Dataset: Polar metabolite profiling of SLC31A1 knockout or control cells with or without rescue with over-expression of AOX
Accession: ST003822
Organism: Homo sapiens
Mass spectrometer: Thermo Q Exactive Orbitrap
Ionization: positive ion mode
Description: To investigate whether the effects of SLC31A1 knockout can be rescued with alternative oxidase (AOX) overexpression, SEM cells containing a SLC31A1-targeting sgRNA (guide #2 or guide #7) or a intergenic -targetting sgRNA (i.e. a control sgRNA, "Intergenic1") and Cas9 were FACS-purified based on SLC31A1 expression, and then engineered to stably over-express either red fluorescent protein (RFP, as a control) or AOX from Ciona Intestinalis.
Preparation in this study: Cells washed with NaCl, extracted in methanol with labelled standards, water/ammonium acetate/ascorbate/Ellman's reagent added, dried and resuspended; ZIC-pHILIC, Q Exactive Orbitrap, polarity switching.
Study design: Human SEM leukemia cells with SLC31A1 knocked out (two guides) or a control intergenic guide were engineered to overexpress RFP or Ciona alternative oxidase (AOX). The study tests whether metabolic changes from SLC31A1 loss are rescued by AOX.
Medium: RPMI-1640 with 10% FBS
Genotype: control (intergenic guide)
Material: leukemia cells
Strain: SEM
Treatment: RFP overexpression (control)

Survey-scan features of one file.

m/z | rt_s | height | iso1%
183.078 | 1046 | 2.7e4 | -
186.944 | 1048 | 1.6e5 | -
164.930 | 1048 | 9.7e4 | -
202.934 | 1048 | 4.7e4 | -
400.855 | 1048 | 3.7e4 | -
300.897 | 1048 | 2.9e4 | -
528.830 | 1048 | 2.8e4 | -
160.965 | 1048 | 2.3e4 | -
196.980 | 1048 | 2.3e4 | -
462.856 | 1048 | 2.2e4 | -
292.908 | 1050 | 1.1e5 | -
250.892 | 1050 | 9.8e4 | -
290.884 | 1050 | 8.9e4 | -
362.897 | 1050 | 7.9e4 | -
218.949 | 1050 | 7.3e4 | -
356.855 | 1050 | 5.8e4 | -
266.897 | 1050 | 4.3e4 | -
396.847 | 1050 | 4.1e4 | -
135.102 | 1050 | 4.0e4 | -
322.878 | 1050 | 3.8e4 | -
332.900 | 1050 | 2.8e4 | -
240.931 | 1050 | 2.5e4 | -
284.920 | 1050 | 2.4e4 | -
130.142 | 1050 | 2.3e4 | -
204.923 | 1050 | 2.3e4 | -
550.813 | 1050 | 2.2e4 | -
366.872 | 1050 | 2.2e4 | -
570.808 | 1051 | 4.4e4 | -
168.123 | 1051 | 3.1e4 | -
163.133 | 1053 | 9.7e4 | -
146.081 | 1053 | 8.7e4 | -
73.065 | 1054 | 3.2e4 | -
203.223 | 1056 | 5.8e4 | -
266.172 | 1057 | 4.3e4 | -
175.090 | 1059 | 6.8e4 | -
206.943 | 1059 | 6.6e4 | -
149.060 | 1059 | 5.2e4 | -
84.963 | 1060 | 2.8e5 | -
226.936 | 1060 | 1.4e5 | -
150.026 | 1060 | 8.9e4 | -
484.895 | 1063 | 1.7e5 | -
128.941 | 1065 | 3.1e5 | -
128.926 | 1065 | 2.0e5 | -
128.979 | 1065 | 1.3e5 | -
226.905 | 1066 | 2.0e5 | -
168.953 | 1067 | 3.1e5 | -
332.868 | 1067 | 2.7e5 | -
235.012 | 1067 | 2.5e5 | -
217.105 | 1067 | 2.1e5 | -
253.931 | 1067 | 1.7e5 | -
73.196 | 1067 | 1.5e5 | -
210.943 | 1067 | 1.0e5 | -
292.876 | 1069 | 3.6e5 | -
708.307 | 1069 | 3.5e5 | 46
320.903 | 1069 | 3.5e5 | -
168.938 | 1069 | 3.0e5 | -
949.259 | 1069 | 3.0e5 | -
980.261 | 1069 | 2.8e5 | -
519.838 | 1069 | 2.8e5 | -
462.877 | 1069 | 2.6e5 | -
593.329 | 1069 | 2.3e5 | -
398.839 | 1069 | 2.2e5 | -
275.029 | 1069 | 1.9e5 | -
378.878 | 1069 | 1.4e5 | -
171.099 | 1069 | 1.2e5 | -
100.751 | 1069 | 9.7e4 | -
234.933 | 1070 | 3.7e5 | -
870.694 | 1070 | 3.6e5 | -
213.110 | 1070 | 3.5e5 | -
72.758 | 1070 | 2.6e5 | -
751.766 | 1070 | 2.4e5 | -
274.789 | 1070 | 2.3e5 | -
70.315 | 1070 | 2.2e5 | -
801.307 | 1070 | 2.2e5 | -
82.089 | 1070 | 1.7e5 | -
72.757 | 1070 | 1.4e5 | -
381.903 | 1072 | 3.3e5 | -
812.299 | 1072 | 2.9e5 | 61
705.832 | 1072 | 2.1e5 | -
686.324 | 1072 | 1.8e5 | -
696.844 | 1072 | 1.8e5 | -
88.978 | 1072 | 1.6e5 | -
722.774 | 1072 | 1.6e5 | -
79.646 | 1072 | 1.2e5 | -
107.641 | 1072 | 1.1e5 | -
972.714 | 1073 | 3.6e5 | -
408.868 | 1073 | 3.3e5 | -
815.742 | 1073 | 3.2e5 | -
123.055 | 1073 | 3.1e5 | -
697.315 | 1073 | 3.1e5 | -
865.278 | 1073 | 3.0e5 | -
823.290 | 1073 | 2.9e5 | 125
700.763 | 1073 | 2.7e5 | -
876.270 | 1073 | 2.7e5 | 73
104.992 | 1073 | 2.6e5 | -
739.309 | 1073 | 2.6e5 | -
70.754 | 1073 | 2.4e5 | -
793.759 | 1073 | 2.4e5 | -
994.698 | 1073 | 2.4e5 | -
885.289 | 1073 | 2.1e5 | 154
